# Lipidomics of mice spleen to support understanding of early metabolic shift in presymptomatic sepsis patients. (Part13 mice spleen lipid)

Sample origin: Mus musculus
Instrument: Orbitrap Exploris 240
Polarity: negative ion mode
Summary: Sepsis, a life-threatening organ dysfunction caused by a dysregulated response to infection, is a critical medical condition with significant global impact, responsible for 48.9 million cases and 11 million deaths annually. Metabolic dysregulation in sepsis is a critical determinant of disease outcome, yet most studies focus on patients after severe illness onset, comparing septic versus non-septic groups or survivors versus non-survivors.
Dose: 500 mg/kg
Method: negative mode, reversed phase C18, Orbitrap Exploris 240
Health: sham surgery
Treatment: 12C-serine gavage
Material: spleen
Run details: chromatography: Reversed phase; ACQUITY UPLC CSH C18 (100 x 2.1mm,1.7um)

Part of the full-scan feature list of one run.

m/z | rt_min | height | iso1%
373.045 | 1.08 | 1.4e6 | 30
507.939 | 1.08 | 1.3e6 | 33
552.273 | 1.08 | 1.2e6 | 32
500.278 | 1.09 | 2.6e6 | 24
528.273 | 1.14 | 1.7e6 | 27
489.050 | 1.26 | 3.4e6 | 34
507.975 | 1.26 | 2.2e6 | 40
497.946 | 1.26 | 9.7e5 | 37
533.059 | 1.34 | 1.4e6 | 41
551.983 | 1.34 | 1.1e6 | 40
540.330 | 1.35 | 6.1e6 | 27
503.066 | 1.35 | 5.3e6 | 35
521.991 | 1.35 | 3.1e6 | 44
532.019 | 1.35 | 1.6e6 | 38
297.047 | 1.35 | 1.3e6 | -
417.135 | 1.35 | 1.0e6 | 25
511.962 | 1.36 | 1.1e6 | 42
573.390 | 1.42 | 3.3e6 | 31
452.278 | 1.42 | 1.2e6 | 20
566.346 | 1.42 | 9.5e5 | 35
645.992 | 1.42 | 9.5e5 | 49
577.085 | 1.43 | 2.9e7 | 45
596.009 | 1.43 | 1.1e7 | 44
585.981 | 1.43 | 6.1e6 | 50
606.038 | 1.43 | 5.9e6 | 47
977.150 | 1.43 | 3.7e6 | 80
976.150 | 1.43 | 3.6e6 | -
223.028 | 1.43 | 3.4e6 | -
239.060 | 1.43 | 3.2e6 | -
202.079 | 1.43 | 2.2e6 | 13
373.045 | 1.43 | 2.1e6 | 24
589.977 | 1.43 | 1.8e6 | 45
1012.127 | 1.43 | 1.7e6 | 75
993.202 | 1.43 | 1.3e6 | 93
678.978 | 1.49 | 1.0e6 | 25
426.103 | 1.51 | 1.6e6 | 22
462.080 | 1.51 | 8.9e5 | 20
473.073 | 1.81 | 3.6e6 | 30
491.998 | 1.81 | 1.3e6 | 35
481.969 | 1.81 | 8.7e5 | 31
